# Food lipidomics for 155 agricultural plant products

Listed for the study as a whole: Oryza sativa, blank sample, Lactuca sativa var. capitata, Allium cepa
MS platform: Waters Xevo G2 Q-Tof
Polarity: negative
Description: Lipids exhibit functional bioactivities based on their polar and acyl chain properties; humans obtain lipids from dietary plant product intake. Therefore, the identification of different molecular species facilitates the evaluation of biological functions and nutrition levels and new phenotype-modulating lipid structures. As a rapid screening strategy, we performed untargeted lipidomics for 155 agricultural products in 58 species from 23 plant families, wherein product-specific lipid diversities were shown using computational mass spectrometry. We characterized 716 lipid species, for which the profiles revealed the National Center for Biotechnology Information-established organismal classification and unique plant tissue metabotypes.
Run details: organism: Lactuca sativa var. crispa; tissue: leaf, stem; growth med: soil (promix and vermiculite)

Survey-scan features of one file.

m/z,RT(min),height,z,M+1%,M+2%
877.668,6.64,4.8e2,-,-,-
939.554,6.64,2.2e2,-,-,-
764.608,6.64,2.2e2,-,-,-
199.806,6.64,2.0e2,-,-,-
904.681,6.65,4.7e2,-,-,-
878.653,6.65,3.6e2,-,-,-
889.699,6.65,5.8e2,-,-,-
842.585,6.65,4.5e2,-,-,-
1442.895,6.65,3.5e2,-,-,-
834.657,6.66,2.0e2,-,-,-
814.549,6.66,1.9e2,-,-,-
106.041,6.66,1.8e2,-,-,-
916.700,6.66,4.6e2,-,-,-
1441.912,6.66,3.9e2,-,-,-
783.687,6.66,3.9e2,-,-,-
877.680,6.66,3.8e2,-,-,-
868.593,6.67,2.9e2,-,-,-
799.689,6.67,2.0e2,-,-,-
782.684,6.67,6.6e2,-,-,-
694.453,6.67,5.9e2,-,-,-
914.702,6.68,5.8e2,-,-,-
137.014,6.68,5.3e2,-,-,-
772.658,6.68,5.3e2,-,-,-
615.535,6.68,2.4e2,-,-,-
939.526,6.68,2.0e2,-,-,-
195.809,6.68,3.5e2,-,-,-
938.540,6.69,6.5e2,-,-,-
937.540,6.69,5.6e2,-,-,-
561.528,6.69,3.5e2,-,-,-
951.537,6.69,3.3e2,-,-,-
451.450,6.69,2.4e2,-,-,-
855.646,6.69,2.2e2,-,-,-
793.419,6.69,1.9e2,-,-,-
1442.920,6.70,3.2e2,-,-,-
673.479,6.70,2.1e2,-,-,-
322.718,6.70,2.0e2,-,-,-
913.714,6.70,5.4e2,-,-,-
187.945,6.70,3.2e2,-,-,-
871.613,6.71,3.2e2,-,-,-
939.541,6.71,2.3e2,-,-,-
691.437,6.71,3.6e2,-,-,-
952.526,6.72,1.8e2,-,-,-
124.053,6.72,3.2e2,-,-,-
534.501,6.73,5.8e2,-,-,-
914.684,6.73,4.6e2,-,-,-
692.428,6.73,2.5e2,-,-,-
922.697,6.73,2.4e2,-,-,-
767.420,6.73,1.7e2,-,-,-
868.616,6.73,3.0e2,-,-,-
917.702,6.74,2.6e2,-,-,-
758.471,6.74,2.1e2,-,-,-
197.809,6.74,2.4e2,-,-,-
534.491,6.75,4.9e2,-,-,-
914.692,6.75,4.6e2,-,-,-
1149.888,6.75,1.7e2,-,-,-
1445.947,6.75,5.5e2,-,-,-
148.051,6.75,2.0e2,-,-,-
127.051,6.75,1.8e2,-,-,-
195.814,6.76,3.0e2,-,-,-
952.522,6.76,2.9e2,-,-,-
870.633,6.76,6.0e2,-,-,-
698.489,6.76,4.7e2,-,-,-
842.606,6.76,4.1e2,-,-,-
485.290,6.76,2.2e2,-,-,-
219.848,6.76,1.9e2,-,-,-
842.592,6.76,4.9e2,-,-,-
160.842,6.76,1.6e2,-,-,-
123.055,6.77,3.0e2,-,-,-
914.715,6.77,2.6e2,-,-,-
691.446,6.77,2.6e2,-,-,-
802.563,6.77,2.5e2,-,-,-
187.945,6.77,2.2e2,-,-,-
696.488,6.78,3.4e2,-,-,-
937.510,6.78,3.2e2,-,-,-
819.547,6.78,1.8e2,-,-,-
451.422,6.78,1.7e2,-,-,-
697.491,6.78,5.7e2,-,-,-
758.489,6.78,2.6e2,-,-,-
844.598,6.78,2.2e2,-,-,-
467.406,6.78,2.1e2,-,-,-
127.050,6.78,1.7e2,-,-,-
669.449,6.79,6.0e2,-,-,-
756.451,6.79,2.5e2,-,-,-
124.050,6.79,2.1e2,-,-,-
869.610,6.79,3.0e2,-,-,-
672.475,6.79,5.4e2,-,-,-
943.713,6.79,1.8e2,-,-,-
670.451,6.80,5.4e2,-,-,-
1036.778,6.80,2.1e2,-,-,-
182.837,6.80,1.7e2,-,-,-
1035.796,6.81,7.1e2,-,-,-
137.007,6.81,3.4e2,-,-,-
187.939,6.81,2.2e2,-,-,-
1096.773,6.81,2.1e2,-,-,-
691.439,6.81,3.3e2,-,-,-
793.429,6.81,2.6e2,-,-,-
899.691,6.81,1.8e2,-,-,-
139.054,6.81,1.8e2,-,-,-
696.456,6.81,4.2e2,-,-,-
121.040,6.82,3.9e2,-,-,-
1441.907,6.82,3.8e2,-,-,-
769.441,6.82,2.3e2,-,-,-
139.006,6.82,1.9e2,-,-,-
142.883,6.83,2.6e2,-,-,-
917.710,6.83,1.8e2,-,-,-
940.542,6.83,1.8e2,-,-,-
871.638,6.83,3.9e2,-,-,-
914.695,6.83,3.2e2,-,-,-
939.560,6.83,2.2e2,-,-,-
1467.927,6.84,3.9e2,-,-,-
144.881,6.84,3.5e2,-,-,-
802.566,6.84,2.2e2,-,-,-
914.680,6.84,3.9e2,-,-,-
1131.767,6.84,3.0e2,-,-,-
1448.973,6.84,1.6e2,-,-,-
843.597,6.84,2.8e2,-,-,-
942.714,6.85,2.3e2,1,40,-
106.043,6.85,2.2e2,-,-,-
148.049,6.85,1.9e2,-,-,-
916.703,6.85,4.4e2,-,-,-
481.483,6.85,2.9e2,-,-,-
322.711,6.86,2.6e2,-,-,-
1062.776,6.86,1.8e2,-,-,-
134.036,6.86,1.6e2,-,-,-
833.504,6.86,1.6e2,-,-,-
842.589,6.87,5.5e2,-,-,-
134.895,6.87,3.4e2,-,-,-
563.537,6.87,2.5e2,-,-,-
691.433,6.87,5.6e2,-,-,-
843.577,6.87,5.5e2,-,-,-
411.355,6.87,2.7e2,-,-,-
197.809,6.87,2.5e2,-,-,-
868.611,6.87,2.4e2,-,-,-
938.533,6.87,2.3e2,-,-,-
914.667,6.87,2.2e2,-,-,-
606.587,6.87,2.2e2,-,-,-
916.683,6.88,4.0e2,-,-,-
1447.940,6.88,3.4e2,-,-,-
925.618,6.88,2.3e2,-,-,-
883.651,6.88,1.8e2,-,-,-
187.946,6.88,1.7e2,-,-,-
100.931,6.89,6.4e2,-,-,-
699.492,6.89,2.5e2,-,-,-
793.447,6.89,1.6e2,-,-,-
142.880,6.89,1.6e2,-,-,-
847.710,6.89,3.2e2,-,-,-
369.300,6.89,2.1e2,-,-,-
942.711,6.89,2.0e2,-,-,-
771.393,6.89,1.9e2,-,-,-
124.052,6.89,1.6e2,-,-,-
845.705,6.89,6.8e2,-,-,-
1060.828,6.89,3.4e2,-,-,-
908.695,6.89,3.2e2,-,-,-
670.448,6.89,2.3e2,-,-,-
766.695,6.89,1.6e2,-,-,-
1448.969,6.90,2.5e2,-,-,-
840.577,6.90,1.7e2,-,-,-
144.883,6.90,7.1e2,-,-,-
846.711,6.90,6.2e2,-,-,-
197.800,6.90,2.7e2,-,-,-
916.703,6.90,2.2e2,-,-,-
1441.910,6.90,1.8e2,-,-,-
1465.921,6.90,1.7e2,-,-,-
1124.886,6.91,2.7e2,-,-,-
605.592,6.91,2.5e2,-,-,-
698.478,6.91,2.5e2,-,-,-
485.283,6.91,2.3e2,-,-,-
1038.821,6.91,1.9e2,-,-,-
127.049,6.91,2.8e2,-,-,-
187.943,6.91,2.2e2,-,-,-
791.396,6.91,1.6e2,-,-,-
180.838,6.91,7.1e2,-,-,-
1447.961,6.91,6.2e2,-,-,-
694.462,6.91,4.8e2,-,-,-
791.414,6.91,2.4e2,-,-,-
769.430,6.91,2.2e2,-,-,-
670.437,6.91,1.7e2,-,-,-
865.607,6.92,4.0e2,-,-,-
756.454,6.92,1.9e2,-,-,-
148.053,6.92,2.3e2,-,-,-
942.733,6.92,2.2e2,-,-,-
542.534,6.93,2.7e2,-,-,-
322.713,6.93,2.5e2,-,-,-
451.421,6.93,1.8e2,-,-,-
758.468,6.93,1.7e2,-,-,-
793.428,6.93,3.0e2,-,-,-
938.548,6.94,3.0e2,1,35,-
579.571,6.94,4.3e2,-,-,-
864.624,6.95,4.2e2,-,-,-
913.730,6.95,3.0e2,-,-,-
697.479,6.95,3.8e2,-,-,-
322.719,6.95,2.2e2,-,-,-
136.054,6.95,2.1e2,-,-,-
197.810,6.96,3.6e2,-,-,-
106.042,6.96,2.9e2,-,-,-
914.692,6.96,4.6e2,-,-,-
833.511,6.97,2.7e2,-,-,-
137.033,6.97,2.0e2,-,-,-
844.603,6.97,1.6e2,-,-,-
692.446,6.97,2.3e2,-,-,-
